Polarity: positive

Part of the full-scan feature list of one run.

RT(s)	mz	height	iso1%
944	598.475	2.1e1	-
945	606.557	7.4e1	-
945	365.247	5.8e1	-
945	607.559	4.9e1	-
945	599.377	3.8e1	-
945	100.017	2.8e1	-
945	527.511	1.9e1	-
945	579.539	4.4e1	-
945	482.441	3.7e1	-
945	494.433	2.7e1	-
945	704.652	2.2e1	-
945	103.962	1.8e1	-
946	552.514	7.9e1	-
946	648.599	6.6e1	-
946	510.470	5.4e1	-
946	596.578	4.5e1	-
946	628.536	3.8e1	-
946	182.189	1.4e1	-
946	622.588	6.8e1	-
946	582.553	6.5e1	-
946	588.506	5.7e1	-
946	609.572	3.5e1	-
946	586.493	3.2e1	-
946	245.873	2.6e1	-
946	355.180	2.6e1	-
946	518.425	2.4e1	-
946	716.632	2.3e1	-
947	568.542	7.6e1	-
947	813.444	5.8e1	57
947	660.599	5.1e1	-
947	644.556	4.8e1	-
947	567.532	4.3e1	-
947	558.468	2.8e1	-
947	615.519	2.6e1	-
947	677.627	2.4e1	-
947	730.659	2.0e1	-
947	478.407	1.7e1	-
947	538.502	7.7e1	-
947	534.461	4.5e1	-
947	663.599	3.0e1	-
947	659.336	2.9e1	-
947	782.523	2.7e1	-
947	643.558	2.5e1	-
947	293.237	2.2e1	-
947	514.504	2.2e1	-
947	158.966	1.8e1	-
948	590.524	8.1e1	-
948	143.963	7.2e1	-
948	630.541	5.4e1	-
948	619.559	4.2e1	-
948	506.428	2.9e1	-
948	352.177	2.7e1	-
948	544.439	2.2e1	-
948	550.497	7.6e1	-
948	674.608	4.7e1	-
948	614.516	4.3e1	56
948	494.438	3.4e1	-
948	673.587	2.2e1	-
948	967.475	1.6e1	-
948	544.451	1.5e1	-
949	524.490	6.1e1	-
949	579.529	4.2e1	-
949	539.491	3.7e1	-
949	413.249	3.6e1	-
949	594.547	8.3e1	-
949	646.576	5.4e1	-
949	676.611	5.2e1	-
949	664.622	4.6e1	-
949	223.988	3.1e1	-
949	692.652	2.9e1	-
949	690.650	2.7e1	-
949	700.625	2.6e1	-
949	521.443	2.2e1	-
949	734.691	2.0e1	-
950	620.562	6.5e1	-
950	522.468	5.2e1	-
950	591.528	4.5e1	-
950	520.458	3.2e1	-
950	528.511	2.8e1	-
950	523.461	2.8e1	-
950	470.437	2.3e1	-
950	618.554	7.6e1	-
950	554.523	6.8e1	-
950	560.477	5.0e1	-
950	427.285	2.8e1	-
950	559.468	1.7e1	-
950	724.602	1.6e1	-
951	606.548	7.8e1	-
951	576.507	7.1e1	-
951	441.292	6.6e1	-
951	512.486	3.9e1	-
951	600.509	3.6e1	-
951	927.160	2.1e1	-
951	215.117	1.8e1	-
951	970.531	1.5e1	-
951	662.613	5.9e1	-
951	596.564	5.5e1	-
951	621.569	4.4e1	-
951	631.546	4.1e1	-
951	496.446	3.8e1	-
951	617.377	3.8e1	-
951	498.476	3.1e1	-
951	601.522	2.1e1	-
951	497.461	1.7e1	-
951	687.615	1.6e1	-
952	650.610	5.3e1	-
952	666.625	4.5e1	-
952	591.517	4.4e1	-
952	182.963	4.2e1	-
952	584.576	2.8e1	-
952	142.992	2.1e1	-
952	621.408	1.5e1	-
952	568.535	7.8e1	-
952	602.526	6.2e1	-
952	143.964	5.8e1	-
952	510.461	5.1e1	50
952	485.317	5.0e1	-
952	563.500	4.1e1	-
952	551.490	3.9e1	-
952	549.476	3.1e1	-
952	186.980	3.1e1	-
952	583.562	2.7e1	-
952	523.472	2.7e1	-
952	514.496	2.1e1	-
952	703.637	1.8e1	-
953	650.600	6.2e1	-
953	623.579	4.5e1	-
953	597.561	2.9e1	-
953	145.958	2.7e1	-
953	728.634	1.8e1	-
953	382.182	5.3e1	-
953	577.515	4.3e1	-
953	690.625	4.0e1	-
953	243.877	3.8e1	-
953	527.505	2.6e1	-
953	611.590	2.5e1	-
953	265.239	2.3e1	-
953	471.309	2.3e1	-
953	707.351	2.1e1	-
953	787.393	1.9e1	-
953	739.414	1.7e1	-
954	380.187	8.5e1	-
954	632.561	7.8e1	-
954	562.494	7.1e1	-
954	339.164	4.3e1	-
954	678.631	4.1e1	-
954	692.652	3.6e1	-
954	620.567	8.1e1	-
954	616.534	6.3e1	56
954	534.471	4.8e1	-
954	556.549	3.0e1	-
954	659.566	2.1e1	-
954	518.443	2.0e1	-
954	732.665	2.0e1	-
954	713.609	1.8e1	-
955	397.272	5.0e1	-
955	579.539	4.8e1	-
955	688.611	3.6e1	-
955	525.484	2.8e1	-
955	615.516	2.7e1	-
955	223.976	2.4e1	-
955	827.435	1.9e1	-
955	544.447	1.9e1	-
955	861.405	1.5e1	-
955	568.545	6.3e1	-
955	574.496	4.9e1	-
955	523.324	3.7e1	-
955	539.502	3.2e1	-
955	223.988	2.8e1	-
955	541.525	2.2e1	-
955	715.128	1.7e1	-
956	593.536	5.3e1	-
956	635.577	4.4e1	-
956	520.454	3.1e1	-
956	559.479	2.0e1	-
956	182.192	1.8e1	-
956	427.275	2.4e1	-
957	638.605	6.2e1	-
957	927.173	3.0e1	-
957	101.511	1.6e1	-
957	538.492	7.3e1	-
957	550.495	7.1e1	57
957	634.589	6.3e1	-
957	588.506	5.9e1	-
957	144.983	5.5e1	-
957	684.590	2.6e1	-
957	511.475	2.4e1	-
958	564.516	7.9e1	-
958	662.599	5.3e1	-
958	605.529	4.4e1	-
958	631.557	3.5e1	-
958	690.644	3.3e1	-
958	413.236	3.0e1	-
958	518.427	2.6e1	-
958	705.658	2.3e1	-
958	523.468	2.2e1	-
958	506.428	2.0e1	-
958	524.481	5.7e1	-
958	512.472	4.0e1	-
958	146.984	3.3e1	-
